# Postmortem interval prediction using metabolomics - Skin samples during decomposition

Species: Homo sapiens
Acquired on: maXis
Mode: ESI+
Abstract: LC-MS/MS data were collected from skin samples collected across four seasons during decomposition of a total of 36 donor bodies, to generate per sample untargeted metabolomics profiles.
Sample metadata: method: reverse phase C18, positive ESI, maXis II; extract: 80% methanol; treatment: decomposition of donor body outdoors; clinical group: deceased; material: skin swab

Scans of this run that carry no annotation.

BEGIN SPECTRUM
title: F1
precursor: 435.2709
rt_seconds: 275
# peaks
peak 245.133 / 11
peak 275.204 / 11
peak 333.204 / 13
peak 415.228 / 21
peak 416.260 / 18
peak 419.236 / 18
peak 433.174 / 12
peak 433.223 / 50
peak 433.254 / 47
peak 435.267 / 100
END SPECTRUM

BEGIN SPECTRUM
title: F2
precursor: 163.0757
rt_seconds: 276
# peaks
peak 105.024 / 15
peak 105.035 / 15
peak 106.033 / 14
peak 163.073 / 100
END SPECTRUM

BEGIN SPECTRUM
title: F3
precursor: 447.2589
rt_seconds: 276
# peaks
peak 149.023 / 27
peak 149.060 / 53
peak 193.089 / 41
peak 227.129 / 59
peak 241.139 / 30
peak 245.124 / 30
peak 429.236 / 49
peak 430.254 / 39
peak 445.235 / 54
peak 447.252 / 100
END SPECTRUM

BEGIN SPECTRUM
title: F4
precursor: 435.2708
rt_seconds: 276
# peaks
peak 125.064 / 9
peak 183.098 / 9
peak 215.184 / 9
peak 233.077 / 10
peak 245.147 / 12
peak 249.146 / 12
peak 263.091 / 10
peak 433.228 / 34
peak 433.265 / 29
peak 435.266 / 100
END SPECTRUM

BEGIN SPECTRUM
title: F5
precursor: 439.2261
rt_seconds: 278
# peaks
peak 109.103 / 10
peak 138.062 / 8
peak 216.160 / 9
peak 245.077 / 15
peak 280.169 / 10
peak 351.074 / 9
peak 389.142 / 8
peak 437.165 / 9
peak 437.251 / 41
peak 439.231 / 100
END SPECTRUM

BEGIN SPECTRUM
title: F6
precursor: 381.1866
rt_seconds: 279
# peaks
peak 175.093 / 28
peak 194.168 / 22
peak 201.165 / 22
peak 207.112 / 25
peak 215.134 / 24
peak 263.130 / 27
peak 363.173 / 22
peak 379.172 / 55
peak 379.213 / 92
peak 381.188 / 100
END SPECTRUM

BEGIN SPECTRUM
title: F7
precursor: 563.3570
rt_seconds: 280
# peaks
peak 177.044 / 10
peak 227.131 / 13
peak 293.102 / 10
peak 337.105 / 25
peak 365.140 / 15
peak 365.203 / 10
peak 371.133 / 10
peak 387.209 / 15
peak 561.337 / 74
peak 563.353 / 100
END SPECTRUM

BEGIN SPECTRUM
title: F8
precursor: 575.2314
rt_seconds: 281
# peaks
peak 233.081 / 15
peak 261.113 / 68
peak 335.185 / 15
peak 337.055 / 22
peak 337.099 / 100
peak 338.113 / 28
peak 339.215 / 11
peak 365.132 / 35
peak 366.134 / 13
peak 573.235 / 13
END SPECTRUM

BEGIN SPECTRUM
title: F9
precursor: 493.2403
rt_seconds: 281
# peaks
peak 167.062 / 10
peak 201.159 / 8
peak 243.157 / 8
peak 249.107 / 30
peak 304.158 / 9
peak 305.138 / 10
peak 337.121 / 10
peak 490.248 / 8
peak 491.282 / 14
peak 493.240 / 100
END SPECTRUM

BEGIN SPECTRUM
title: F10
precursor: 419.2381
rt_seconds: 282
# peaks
peak 189.050 / 4
peak 227.127 / 7
peak 228.118 / 3
peak 229.134 / 4
peak 256.147 / 3
peak 384.257 / 4
peak 399.235 / 5
peak 403.254 / 4
peak 417.215 / 10
peak 419.241 / 100
END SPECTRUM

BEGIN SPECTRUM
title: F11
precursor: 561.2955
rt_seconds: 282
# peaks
peak 227.129 / 92
peak 335.116 / 52
peak 337.090 / 89
peak 337.117 / 45
peak 387.205 / 100
peak 401.225 / 89
peak 525.279 / 50
peak 526.265 / 48
peak 543.295 / 52
peak 559.332 / 90
END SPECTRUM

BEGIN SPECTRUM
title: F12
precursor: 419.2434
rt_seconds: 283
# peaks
peak 97.108 / 30
peak 163.077 / 40
peak 195.093 / 32
peak 245.139 / 51
peak 251.159 / 31
peak 261.098 / 42
peak 399.245 / 32
peak 401.200 / 35
peak 417.214 / 74
peak 417.258 / 100
END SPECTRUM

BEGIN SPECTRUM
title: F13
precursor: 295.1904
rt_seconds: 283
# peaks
peak 177.170 / 32
peak 195.086 / 31
peak 209.122 / 66
peak 243.140 / 35
peak 277.193 / 31
peak 277.214 / 38
peak 279.193 / 71
peak 279.242 / 40
peak 293.169 / 50
peak 295.188 / 100
END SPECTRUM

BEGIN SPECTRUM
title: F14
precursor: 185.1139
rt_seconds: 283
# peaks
peak 123.115 / 13
peak 125.054 / 16
peak 143.070 / 4
peak 161.093 / 9
peak 163.106 / 17
peak 167.035 / 12
peak 167.110 / 6
peak 167.141 / 13
peak 181.071 / 12
peak 185.118 / 100
END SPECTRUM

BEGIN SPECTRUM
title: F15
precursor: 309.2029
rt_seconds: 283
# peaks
peak 121.102 / 24
peak 135.036 / 25
peak 193.119 / 31
peak 206.170 / 21
peak 231.072 / 21
peak 289.178 / 26
peak 293.217 / 26
peak 305.012 / 21
peak 307.187 / 44
peak 309.202 / 100
END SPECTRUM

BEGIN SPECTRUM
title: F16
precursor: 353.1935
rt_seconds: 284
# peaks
peak 95.081 / 16
peak 107.076 / 12
peak 125.098 / 14
peak 167.068 / 11
peak 167.103 / 13
peak 233.085 / 12
peak 326.081 / 11
peak 335.214 / 12
peak 336.209 / 11
peak 351.210 / 100
END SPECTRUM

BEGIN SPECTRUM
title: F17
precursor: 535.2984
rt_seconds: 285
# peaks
peak 245.141 / 22
peak 261.107 / 19
peak 307.156 / 21
peak 323.179 / 37
peak 337.110 / 31
peak 345.201 / 20
peak 365.125 / 22
peak 533.223 / 26
peak 533.296 / 100
peak 535.292 / 53
END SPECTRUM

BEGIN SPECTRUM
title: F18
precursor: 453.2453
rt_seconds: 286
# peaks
peak 113.052 / 2
peak 226.158 / 2
peak 227.117 / 4
peak 247.170 / 3
peak 265.144 / 4
peak 351.175 / 4
peak 435.211 / 3
peak 451.234 / 10
peak 451.267 / 10
peak 453.248 / 100
END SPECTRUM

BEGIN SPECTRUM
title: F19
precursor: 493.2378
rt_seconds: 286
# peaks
peak 205.149 / 3
peak 209.114 / 3
peak 249.113 / 4
peak 261.107 / 5
peak 475.258 / 5
peak 475.312 / 4
peak 491.196 / 4
peak 491.232 / 8
peak 491.262 / 11
peak 493.241 / 100
END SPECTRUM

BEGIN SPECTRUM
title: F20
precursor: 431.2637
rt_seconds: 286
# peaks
peak 171.111 / 22
peak 189.114 / 22
peak 227.132 / 91
peak 243.172 / 22
peak 245.140 / 26
peak 261.112 / 26
peak 413.205 / 32
peak 413.250 / 100
peak 414.263 / 35
peak 415.238 / 32
END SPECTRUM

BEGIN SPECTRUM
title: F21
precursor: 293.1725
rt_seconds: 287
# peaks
peak 90.970 / 8
peak 107.054 / 10
peak 123.044 / 9
peak 165.092 / 10
peak 167.120 / 10
peak 235.038 / 9
peak 265.088 / 10
peak 275.200 / 14
peak 277.218 / 15
peak 293.173 / 100
END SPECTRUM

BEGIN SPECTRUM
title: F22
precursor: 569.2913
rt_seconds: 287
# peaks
peak 169.087 / 18
peak 245.144 / 24
peak 337.108 / 22
peak 381.194 / 15
peak 409.183 / 15
peak 415.214 / 16
peak 533.370 / 20
peak 549.315 / 18
peak 567.285 / 40
peak 569.299 / 100
END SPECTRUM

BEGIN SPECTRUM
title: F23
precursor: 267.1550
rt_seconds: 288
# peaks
peak 93.063 / 5
peak 155.044 / 5
peak 167.038 / 5
peak 183.101 / 5
peak 213.052 / 5
peak 244.106 / 5
peak 249.132 / 12
peak 249.187 / 5
peak 251.132 / 5
peak 267.153 / 100
END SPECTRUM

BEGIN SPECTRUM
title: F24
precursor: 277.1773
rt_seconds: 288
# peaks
peak 123.122 / 71
peak 165.051 / 89
peak 176.082 / 84
peak 177.078 / 100
peak 179.101 / 83
peak 195.113 / 84
peak 218.108 / 79
peak 241.193 / 79
peak 243.179 / 86
peak 259.088 / 86
END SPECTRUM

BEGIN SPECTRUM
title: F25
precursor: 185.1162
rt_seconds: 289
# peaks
peak 85.034 / 13
peak 105.068 / 7
peak 125.089 / 13
peak 149.098 / 11
peak 151.079 / 18
peak 159.968 / 14
peak 167.112 / 13
peak 169.071 / 11
peak 181.007 / 19
peak 185.113 / 100
END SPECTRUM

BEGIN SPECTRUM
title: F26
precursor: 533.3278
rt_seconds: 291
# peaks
peak 218.105 / 37
peak 227.132 / 37
peak 233.073 / 39
peak 245.139 / 47
peak 373.226 / 45
peak 387.228 / 62
peak 515.261 / 67
peak 515.336 / 39
peak 531.280 / 88
peak 533.329 / 100
END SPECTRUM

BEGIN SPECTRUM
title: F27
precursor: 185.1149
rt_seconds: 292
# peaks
peak 97.065 / 17
peak 99.023 / 19
peak 107.070 / 12
peak 139.118 / 14
peak 142.948 / 14
peak 160.977 / 11
peak 163.025 / 9
peak 172.979 / 9
peak 174.095 / 12
peak 185.115 / 100
END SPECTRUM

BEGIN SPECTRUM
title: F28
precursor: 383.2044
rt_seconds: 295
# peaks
peak 141.130 / 24
peak 205.124 / 25
peak 366.267 / 26
peak 367.166 / 25
peak 381.038 / 24
peak 381.143 / 26
peak 381.176 / 52
peak 381.208 / 36
peak 381.242 / 67
peak 383.202 / 100
END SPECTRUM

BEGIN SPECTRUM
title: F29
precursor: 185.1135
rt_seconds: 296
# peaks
peak 139.060 / 8
peak 167.112 / 14
peak 181.109 / 10
peak 185.112 / 100
END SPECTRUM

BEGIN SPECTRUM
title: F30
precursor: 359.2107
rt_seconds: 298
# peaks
peak 81.069 / 16
peak 99.083 / 16
peak 105.037 / 21
peak 125.100 / 18
peak 135.082 / 17
peak 163.074 / 100
peak 179.073 / 17
peak 181.126 / 19
peak 191.110 / 23
peak 357.267 / 16
END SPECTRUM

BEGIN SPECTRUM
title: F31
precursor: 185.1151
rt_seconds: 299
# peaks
peak 85.099 / 15
peak 95.087 / 10
peak 98.965 / 14
peak 101.965 / 11
peak 107.083 / 11
peak 117.060 / 12
peak 125.060 / 20
peak 163.939 / 10
peak 167.111 / 12
peak 185.112 / 100
END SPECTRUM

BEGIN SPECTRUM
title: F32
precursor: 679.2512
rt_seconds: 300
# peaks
peak 337.103 / 62
peak 337.227 / 4
peak 338.110 / 8
peak 363.186 / 6
peak 365.134 / 100
peak 365.231 / 5
peak 366.133 / 20
peak 367.173 / 5
peak 367.210 / 4
peak 677.347 / 5
END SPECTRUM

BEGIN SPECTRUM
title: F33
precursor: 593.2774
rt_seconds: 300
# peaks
peak 209.072 / 15
peak 249.146 / 18
peak 279.159 / 100
peak 335.219 / 16
peak 337.108 / 100
peak 435.192 / 17
peak 591.266 / 15
peak 591.315 / 39
peak 591.365 / 37
peak 591.404 / 57
END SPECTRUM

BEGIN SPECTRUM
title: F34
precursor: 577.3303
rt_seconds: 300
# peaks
peak 227.124 / 9
peak 261.111 / 30
peak 337.106 / 100
peak 338.054 / 7
peak 338.100 / 27
peak 365.129 / 53
peak 366.116 / 12
peak 385.219 / 7
peak 575.323 / 25
peak 575.369 / 12
END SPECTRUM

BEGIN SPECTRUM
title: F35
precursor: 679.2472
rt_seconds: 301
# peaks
peak 335.197 / 7
peak 337.104 / 52
peak 338.106 / 16
peak 351.218 / 6
peak 363.166 / 5
peak 365.134 / 100
peak 365.233 / 5
peak 366.141 / 24
peak 367.172 / 7
peak 677.333 / 6
END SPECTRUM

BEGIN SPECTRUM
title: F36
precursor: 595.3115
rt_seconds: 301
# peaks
peak 215.125 / 22
peak 227.120 / 19
peak 229.074 / 19
peak 279.155 / 45
peak 338.098 / 25
peak 365.130 / 22
peak 592.421 / 32
peak 593.324 / 63
peak 593.409 / 26
peak 595.316 / 100
END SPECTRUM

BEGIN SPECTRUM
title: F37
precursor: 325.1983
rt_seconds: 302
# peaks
peak 170.129 / 30
peak 171.102 / 37
peak 207.131 / 33
peak 266.210 / 30
peak 289.184 / 33
peak 289.209 / 34
peak 307.154 / 58
peak 307.183 / 32
peak 323.187 / 100
peak 323.228 / 40
END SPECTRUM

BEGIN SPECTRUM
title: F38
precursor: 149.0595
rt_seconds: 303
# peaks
peak 105.033 / 100
END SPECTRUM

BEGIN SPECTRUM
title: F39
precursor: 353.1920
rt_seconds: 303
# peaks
peak 103.054 / 16
peak 152.082 / 16
peak 153.068 / 15
peak 199.046 / 15
peak 206.122 / 17
peak 233.222 / 16
peak 238.965 / 15
peak 279.224 / 15
peak 351.126 / 15
peak 351.221 / 100
END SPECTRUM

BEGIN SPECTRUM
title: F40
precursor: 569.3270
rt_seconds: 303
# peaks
peak 123.042 / 12
peak 209.123 / 8
peak 211.095 / 9
peak 337.106 / 12
peak 409.195 / 10
peak 409.220 / 15
peak 567.263 / 8
peak 567.299 / 17
peak 567.328 / 20
peak 569.331 / 100
END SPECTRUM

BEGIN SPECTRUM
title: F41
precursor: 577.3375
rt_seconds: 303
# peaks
peak 261.080 / 20
peak 261.108 / 32
peak 337.103 / 100
peak 338.107 / 85
peak 365.127 / 62
peak 366.138 / 24
peak 561.353 / 13
peak 575.307 / 48
peak 575.373 / 21
peak 577.336 / 64
END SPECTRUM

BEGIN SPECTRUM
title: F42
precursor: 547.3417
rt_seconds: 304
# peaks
peak 233.078 / 22
peak 245.144 / 6
peak 295.127 / 8
peak 302.180 / 6
peak 337.017 / 9
peak 337.108 / 100
peak 338.104 / 25
peak 357.195 / 6
peak 545.327 / 29
peak 545.368 / 10
END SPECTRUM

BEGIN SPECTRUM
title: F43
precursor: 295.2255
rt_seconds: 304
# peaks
peak 109.999 / 42
peak 145.077 / 40
peak 153.087 / 41
peak 196.093 / 42
peak 232.210 / 43
peak 253.138 / 37
peak 259.198 / 38
peak 277.209 / 100
peak 279.223 / 92
peak 293.178 / 72
END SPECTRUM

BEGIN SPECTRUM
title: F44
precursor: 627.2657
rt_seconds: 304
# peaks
peak 123.049 / 60
peak 233.071 / 81
peak 320.167 / 64
peak 337.098 / 60
peak 337.215 / 70
peak 425.233 / 60
peak 439.162 / 88
peak 453.170 / 67
peak 625.313 / 100
peak 625.367 / 78
END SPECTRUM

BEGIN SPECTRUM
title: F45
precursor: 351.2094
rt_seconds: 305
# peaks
peak 150.060 / 5
peak 161.104 / 6
peak 165.090 / 7
peak 237.162 / 5
peak 282.067 / 5
peak 297.147 / 6
peak 333.235 / 11
peak 349.202 / 56
peak 349.239 / 5
peak 351.214 / 100
END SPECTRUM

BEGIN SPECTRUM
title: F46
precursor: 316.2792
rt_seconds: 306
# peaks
peak 105.033 / 11
peak 149.060 / 100
peak 150.061 / 19
peak 245.203 / 3
peak 263.218 / 4
peak 279.227 / 17
peak 280.266 / 4
peak 281.201 / 4
peak 298.265 / 4
peak 316.284 / 29
END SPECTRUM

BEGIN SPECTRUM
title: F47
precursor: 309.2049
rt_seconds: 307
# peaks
peak 101.058 / 25
peak 135.113 / 25
peak 163.114 / 20
peak 245.071 / 21
peak 249.175 / 21
peak 251.205 / 32
peak 291.188 / 43
peak 307.191 / 62
peak 307.665 / 23
peak 309.202 / 100
END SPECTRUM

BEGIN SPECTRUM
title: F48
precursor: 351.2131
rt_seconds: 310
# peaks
peak 135.083 / 16
peak 150.928 / 11
peak 193.055 / 14
peak 237.110 / 18
peak 277.142 / 11
peak 333.164 / 13
peak 333.213 / 12
peak 349.153 / 24
peak 349.197 / 44
peak 351.212 / 100
END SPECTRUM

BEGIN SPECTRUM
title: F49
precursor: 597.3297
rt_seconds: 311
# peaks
peak 183.106 / 11
peak 245.134 / 9
peak 246.149 / 9
peak 283.152 / 17
peak 337.100 / 20
peak 338.115 / 17
peak 379.101 / 14
peak 595.289 / 56
peak 595.344 / 75
peak 597.333 / 100
END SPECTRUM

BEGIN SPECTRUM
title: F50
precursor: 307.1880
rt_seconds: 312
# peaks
peak 107.052 / 8
peak 165.093 / 10
peak 180.045 / 12
peak 195.103 / 10
peak 205.135 / 9
peak 235.143 / 8
peak 250.185 / 9
peak 291.170 / 12
peak 291.216 / 14
peak 307.186 / 100
END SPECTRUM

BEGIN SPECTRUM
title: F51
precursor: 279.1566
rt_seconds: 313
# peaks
peak 91.065 / 9
peak 99.045 / 8
peak 127.119 / 12
peak 149.096 / 16
peak 163.070 / 10
peak 205.099 / 8
peak 213.173 / 8
peak 257.144 / 9
peak 263.244 / 8
peak 279.157 / 100
END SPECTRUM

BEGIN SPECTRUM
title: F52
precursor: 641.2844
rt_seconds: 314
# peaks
peak 227.045 / 13
peak 227.133 / 19
peak 263.073 / 12
peak 283.160 / 17
peak 335.214 / 13
peak 345.129 / 17
peak 453.180 / 20
peak 639.227 / 13
peak 639.355 / 24
peak 641.288 / 100
END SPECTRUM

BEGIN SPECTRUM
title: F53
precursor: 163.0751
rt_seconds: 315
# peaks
peak 105.013 / 12
peak 105.033 / 67
peak 106.038 / 13
peak 141.033 / 13
peak 163.073 / 100
END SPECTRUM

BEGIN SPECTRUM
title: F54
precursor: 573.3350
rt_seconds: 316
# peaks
peak 227.133 / 24
peak 261.112 / 61
peak 335.216 / 29
peak 337.099 / 100
peak 365.124 / 27
peak 397.219 / 14
peak 555.317 / 19
peak 557.338 / 13
peak 571.338 / 20
peak 573.334 / 29
END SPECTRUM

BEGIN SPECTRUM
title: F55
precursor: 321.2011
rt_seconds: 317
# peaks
peak 157.100 / 4
peak 176.078 / 7
peak 187.071 / 4
peak 263.085 / 5
peak 279.140 / 4
peak 280.161 / 4
peak 305.216 / 6
peak 319.182 / 5
peak 319.307 / 4
peak 321.204 / 100
END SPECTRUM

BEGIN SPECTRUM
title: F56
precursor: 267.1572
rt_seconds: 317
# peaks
peak 95.077 / 7
peak 133.084 / 6
peak 198.045 / 7
peak 201.127 / 6
peak 207.068 / 8
peak 221.196 / 7
peak 227.066 / 7
peak 249.134 / 8
peak 249.199 / 6
peak 267.155 / 100
END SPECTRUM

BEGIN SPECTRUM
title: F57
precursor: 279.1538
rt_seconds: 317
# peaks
peak 99.045 / 11
peak 99.081 / 8
peak 107.087 / 8
peak 125.051 / 14
peak 127.104 / 17
peak 173.130 / 9
peak 233.134 / 8
peak 233.219 / 10
peak 277.221 / 8
peak 279.153 / 100
END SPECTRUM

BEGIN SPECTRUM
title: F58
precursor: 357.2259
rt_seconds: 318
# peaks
peak 99.053 / 8
peak 109.111 / 10
peak 127.093 / 9
peak 157.070 / 10
peak 190.170 / 8
peak 213.108 / 9
peak 279.041 / 8
peak 339.188 / 8
peak 355.280 / 19
peak 357.227 / 100
END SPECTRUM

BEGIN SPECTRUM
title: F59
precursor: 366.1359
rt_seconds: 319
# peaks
peak 95.079 / 6
peak 113.087 / 7
peak 125.996 / 6
peak 189.164 / 8
peak 195.070 / 7
peak 233.157 / 7
peak 249.107 / 8
peak 249.143 / 10
peak 351.219 / 6
peak 366.136 / 100
END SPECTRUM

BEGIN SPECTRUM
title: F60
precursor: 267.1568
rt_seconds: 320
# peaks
peak 97.073 / 6
peak 99.083 / 12
peak 113.097 / 8
peak 123.076 / 8
peak 147.113 / 8
peak 163.082 / 6
peak 181.114 / 6
peak 247.075 / 6
peak 249.216 / 5
peak 267.153 / 100
END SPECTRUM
